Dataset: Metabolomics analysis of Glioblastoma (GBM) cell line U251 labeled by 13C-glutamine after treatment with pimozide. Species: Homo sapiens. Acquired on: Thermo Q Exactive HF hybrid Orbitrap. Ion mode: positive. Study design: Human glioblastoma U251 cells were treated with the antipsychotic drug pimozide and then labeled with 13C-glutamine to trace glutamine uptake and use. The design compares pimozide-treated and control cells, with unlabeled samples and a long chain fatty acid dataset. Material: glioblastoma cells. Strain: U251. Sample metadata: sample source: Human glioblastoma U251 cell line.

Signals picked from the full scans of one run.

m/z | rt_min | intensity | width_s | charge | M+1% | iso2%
141.983 | 1.61 | 3.9e5 | 3 | - | - | -
154.967 | 1.61 | 3.5e5 | 8 | - | - | -
129.066 | 1.61 | 3.5e5 | 3 | - | - | -
160.972 | 1.61 | 2.6e5 | 2 | - | - | -
200.996 | 1.62 | 1.1e6 | 10 | - | - | -
154.977 | 1.62 | 8.9e5 | 8 | - | - | -
183.988 | 1.62 | 8.3e5 | 8 | - | - | -
175.985 | 1.62 | 7.4e5 | 10 | - | - | -
114.066 | 1.62 | 7.1e5 | 36 | - | - | -
142.962 | 1.62 | 5.0e5 | 9 | - | - | -
126.972 | 1.62 | 3.6e5 | 5 | - | - | -
349.924 | 1.62 | 2.8e5 | 1 | - | - | -
100.956 | 1.62 | 2.7e5 | 5 | - | - | -
98.060 | 1.62 | 2.5e5 | 11 | - | - | -
138.995 | 1.62 | 1.1e6 | 4 | - | - | -
181.987 | 1.62 | 4.3e5 | 7 | - | - | -
212.945 | 1.62 | 4.2e5 | 13 | - | - | -
229.974 | 1.62 | 3.5e5 | 12 | - | - | -
343.934 | 1.62 | 2.5e5 | 1 | - | - | -
200.972 | 1.62 | 2.4e5 | 10 | - | - | -
88.509 | 1.62 | 2.3e5 | 2 | - | - | -
316.922 | 1.62 | 2.2e5 | 4 | - | - | -
117.028 | 1.62 | 1.9e5 | 1 | - | - | -
569.928 | 1.62 | 1.8e5 | 2 | - | - | -
171.989 | 1.62 | 7.6e5 | 10 | - | - | -
114.947 | 1.62 | 6.8e5 | 8 | - | - | -
86.060 | 1.62 | 4.6e5 | 11 | - | - | -
118.967 | 1.62 | 2.8e5 | 5 | - | - | -
170.961 | 1.62 | 2.6e5 | 5 | - | - | -
138.980 | 1.62 | 2.0e5 | 2 | - | - | -
125.964 | 1.62 | 2.0e5 | 1 | - | - | -
95.973 | 1.62 | 2.0e5 | 8 | - | - | -
347.930 | 1.62 | 1.7e5 | 2 | - | - | -
450.833 | 1.62 | 1.6e5 | 1 | - | - | -
101.011 | 1.62 | 1.6e5 | 1 | - | - | -
387.904 | 1.62 | 3.2e5 | 2 | - | - | -
158.972 | 1.62 | 2.4e5 | 7 | - | - | -
356.945 | 1.62 | 2.2e5 | 4 | - | - | -
88.112 | 1.62 | 2.1e5 | 3 | - | - | -
185.164 | 1.62 | 2.1e5 | 8 | - | - | -
101.059 | 1.62 | 2.0e5 | 13 | - | - | -
436.908 | 1.62 | 1.8e5 | 1 | - | - | -
106.520 | 1.62 | 1.8e5 | 1 | - | - | -
133.974 | 1.62 | 1.7e5 | 1 | - | - | -
401.919 | 1.62 | 1.7e5 | 1 | - | - | -
78.999 | 1.62 | 1.5e5 | 2 | - | - | -
269.969 | 1.62 | 1.4e5 | 2 | - | - | -
195.005 | 1.63 | 1.0e6 | 9 | - | - | -
111.984 | 1.63 | 1.0e6 | 8 | - | - | -
139.988 | 1.63 | 1.0e6 | 4 | - | - | -
184.985 | 1.63 | 8.5e5 | 10 | - | - | -
174.988 | 1.63 | 5.4e5 | 9 | - | - | -
96.961 | 1.63 | 4.3e5 | 4 | - | - | -
152.995 | 1.63 | 3.9e5 | 2 | - | - | -
286.983 | 1.63 | 3.6e5 | 2 | - | - | -
344.930 | 1.63 | 2.7e5 | 3 | - | - | -
109.521 | 1.63 | 2.6e5 | 2 | - | - | -
137.987 | 1.63 | 2.5e5 | 3 | - | - | -
90.091 | 1.63 | 2.5e5 | 12 | - | - | -
90.507 | 1.63 | 2.4e5 | 1 | - | - | -
302.906 | 1.63 | 2.4e5 | 6 | - | - | -
153.499 | 1.63 | 2.3e5 | 1 | - | - | -
165.991 | 1.63 | 2.1e5 | 1 | - | - | -
77.001 | 1.63 | 1.8e5 | 1 | - | - | -
98.984 | 1.63 | 1.7e5 | 1 | - | - | -
99.044 | 1.63 | 1.7e5 | 2 | - | - | -
167.998 | 1.63 | 1.6e5 | 2 | - | - | -
140.996 | 1.63 | 1.6e5 | 1 | - | - | -
360.893 | 1.63 | 1.6e5 | 1 | - | - | -
285.984 | 1.63 | 1.0e6 | 2 | - | - | -
133.926 | 1.63 | 9.6e5 | 8 | - | - | -
144.982 | 1.63 | 9.3e5 | 11 | - | - | -
149.940 | 1.63 | 7.8e5 | 7 | - | - | -
406.898 | 1.63 | 7.4e5 | 2 | 1 | 20 | -
214.987 | 1.63 | 4.7e5 | 15 | - | - | -
193.930 | 1.63 | 3.9e5 | 7 | - | - | -
186.981 | 1.63 | 3.7e5 | 8 | - | - | -
196.004 | 1.63 | 3.5e5 | 9 | - | - | -
291.975 | 1.63 | 3.0e5 | 2 | - | - | -
299.908 | 1.63 | 2.8e5 | 5 | - | - | -
332.900 | 1.63 | 2.7e5 | 5 | - | - | -
333.930 | 1.63 | 2.6e5 | 5 | - | - | -
305.990 | 1.63 | 2.6e5 | 2 | - | - | -
242.982 | 1.63 | 2.6e5 | 3 | - | - | -
151.937 | 1.63 | 2.5e5 | 5 | - | - | -
76.039 | 1.63 | 2.3e5 | 3 | - | - | -
120.065 | 1.63 | 2.3e5 | 4 | - | - | -
99.055 | 1.63 | 2.0e5 | 55 | - | - | -
83.060 | 1.63 | 1.9e5 | 2 | - | - | -
514.881 | 1.63 | 1.7e5 | 1 | - | - | -
329.005 | 1.63 | 1.7e5 | 2 | - | - | -
211.940 | 1.63 | 1.6e5 | 2 | - | - | -
174.953 | 1.63 | 1.2e6 | 8 | - | - | -
102.091 | 1.63 | 9.8e5 | 12 | - | - | -
84.044 | 1.63 | 8.3e5 | 11 | - | - | -
392.883 | 1.63 | 7.0e5 | 2 | - | - | -
171.149 | 1.63 | 5.4e5 | 267 | - | - | -
492.899 | 1.63 | 5.2e5 | 2 | 1 | 17 | -
342.930 | 1.63 | 5.1e5 | 6 | - | - | -
314.940 | 1.63 | 4.5e5 | 2 | - | - | -
146.980 | 1.63 | 4.3e5 | 10 | - | - | -
195.993 | 1.63 | 3.4e5 | 9 | - | - | -
97.039 | 1.63 | 3.1e5 | 123 | - | - | -
117.074 | 1.63 | 3.0e5 | 3 | - | - | -
158.154 | 1.63 | 2.7e5 | 40 | - | - | -
88.075 | 1.63 | 2.5e5 | 14 | - | - | -
460.961 | 1.63 | 2.4e5 | 2 | - | - | -
420.914 | 1.63 | 2.1e5 | 1 | - | - | -
346.877 | 1.63 | 1.7e5 | 1 | - | - | -
124.053 | 1.63 | 1.6e5 | 2 | - | - | -
300.907 | 1.63 | 1.6e5 | 2 | - | - | -
438.980 | 1.63 | 1.1e6 | 2 | 1 | 16 | 15
70.065 | 1.63 | 7.5e5 | 15 | - | - | -
178.107 | 1.63 | 6.8e5 | 2 | - | - | -
405.208 | 1.63 | 4.8e5 | 2 | - | - | -
328.914 | 1.63 | 3.9e5 | 6 | - | - | -
96.044 | 1.63 | 2.5e5 | 24 | - | - | -
143.958 | 1.63 | 2.3e5 | 7 | - | - | -
306.048 | 1.63 | 2.1e5 | 2 | - | - | -
110.060 | 1.63 | 1.8e5 | 1 | - | - | -
528.875 | 1.63 | 1.5e5 | 2 | - | - | -
684.920 | 1.63 | 1.4e5 | 1 | - | - | -
213.982 | 1.63 | 1.4e5 | 2 | - | - | -
162.112 | 1.63 | 1.4e5 | 3 | - | - | -
210.060 | 1.64 | 5.9e5 | 2 | - | - | -
177.980 | 1.64 | 4.0e5 | 7 | - | - | -
292.903 | 1.64 | 2.8e5 | 5 | - | - | -
61.048 | 1.64 | 1.7e5 | 38 | - | - | -
435.948 | 1.64 | 1.4e5 | 1 | - | - | -
215.016 | 1.64 | 7.2e5 | 2 | - | - | -
306.973 | 1.64 | 3.1e5 | 2 | - | - | -
114.055 | 1.64 | 1.3e5 | 5 | - | - | -
319.914 | 1.64 | 7.5e5 | 6 | - | - | -
305.899 | 1.64 | 5.4e5 | 7 | - | - | -
208.063 | 1.64 | 2.8e5 | 2 | - | - | -
304.910 | 1.64 | 1.8e5 | 2 | - | - | -
266.114 | 1.64 | 1.4e5 | 2 | - | - | -
100.932 | 1.64 | 1.4e5 | 5 | - | - | -
212.043 | 1.64 | 1.3e5 | 5 | - | - | -
305.966 | 1.64 | 2.8e5 | 2 | - | - | -
150.968 | 1.64 | 1.7e5 | 5 | - | - | -
328.955 | 1.64 | 1.7e5 | 2 | - | - | -
236.998 | 1.64 | 1.4e5 | 1 | - | - | -
285.893 | 1.64 | 1.3e5 | 2 | - | - | -
124.087 | 1.65 | 2.7e5 | 6 | - | - | -
317.919 | 1.65 | 2.6e5 | 5 | - | - | -
313.925 | 1.65 | 2.4e5 | 5 | - | - | -
144.065 | 1.65 | 1.8e5 | 4 | - | - | -
234.956 | 1.65 | 1.8e5 | 4 | - | - | -
116.107 | 1.65 | 1.6e5 | 2 | - | - | -
250.128 | 1.65 | 1.8e5 | 2 | - | - | -
92.037 | 1.65 | 1.3e5 | 3 | - | - | -
153.011 | 1.65 | 1.3e5 | 3 | - | - | -
176.952 | 1.65 | 1.3e5 | 6 | - | - | -
68.993 | 1.65 | 3.4e5 | 2 | - | - | -
109.101 | 1.65 | 2.8e5 | 6 | - | - | -
103.955 | 1.65 | 2.4e5 | 6 | - | - | -
90.903 | 1.65 | 2.0e5 | 5 | - | - | -
278.888 | 1.65 | 3.6e5 | 6 | - | - | -
113.071 | 1.65 | 1.4e5 | 4 | - | - | -
287.888 | 1.66 | 1.0e6 | 7 | 1 | 11 | -
172.133 | 1.66 | 6.2e5 | 4 | 1 | 8 | -
233.101 | 1.66 | 5.2e5 | 2 | - | - | -
260.877 | 1.66 | 3.1e5 | 6 | - | - | -
274.893 | 1.66 | 2.7e5 | 5 | - | - | -
303.904 | 1.66 | 2.4e5 | 6 | - | - | -
161.968 | 1.66 | 1.6e5 | 5 | - | - | -
96.055 | 1.66 | 2.3e5 | 12 | - | - | -
168.982 | 1.66 | 2.1e5 | 11 | - | - | -
172.018 | 1.66 | 1.9e5 | 38 | - | - | -
309.885 | 1.66 | 1.7e5 | 2 | - | - | -
136.075 | 1.66 | 1.3e5 | 2 | - | - | -
193.143 | 1.66 | 7.4e5 | 3 | - | - | -
215.125 | 1.66 | 3.1e5 | 4 | - | - | -
291.875 | 1.66 | 1.3e5 | 3 | - | - | -
210.170 | 1.66 | 2.4e5 | 3 | - | - | -
191.995 | 1.66 | 2.1e5 | 8 | - | - | -
246.862 | 1.66 | 1.4e5 | 4 | - | - | -
334.899 | 1.66 | 1.3e5 | 2 | - | - | -
264.872 | 1.67 | 2.0e5 | 3 | - | - | -
74.060 | 1.67 | 7.0e5 | 1 | - | - | -
108.080 | 1.67 | 1.4e5 | 14 | - | - | -
392.287 | 1.67 | 2.0e5 | 171 | - | - | -
318.886 | 1.68 | 2.7e5 | 5 | - | - | -
215.011 | 1.68 | 2.5e5 | 5 | - | - | -
168.919 | 1.68 | 1.3e5 | 1 | - | - | -
74.060 | 1.68 | 7.7e5 | 25 | - | - | -
115.075 | 1.68 | 1.5e5 | 2 | - | - | -
341.002 | 1.68 | 2.0e5 | 29 | - | - | -
178.133 | 1.68 | 2.3e5 | 6 | - | - | -
182.935 | 1.68 | 2.0e5 | 8 | - | - | -
122.071 | 1.68 | 1.3e5 | 2 | - | - | -
94.065 | 1.69 | 2.2e5 | 17 | - | - | -
248.031 | 1.69 | 2.1e5 | 4 | - | - | -
111.117 | 1.70 | 5.4e5 | 2 | - | - | -
166.072 | 1.70 | 1.4e5 | 9 | - | - | -
183.101 | 1.70 | 2.7e5 | 7 | - | - | -
226.961 | 1.71 | 1.6e5 | 8 | - | - | -
60.081 | 1.71 | 3.1e5 | 35 | - | - | -
74.096 | 1.72 | 3.9e5 | 18 | - | - | -
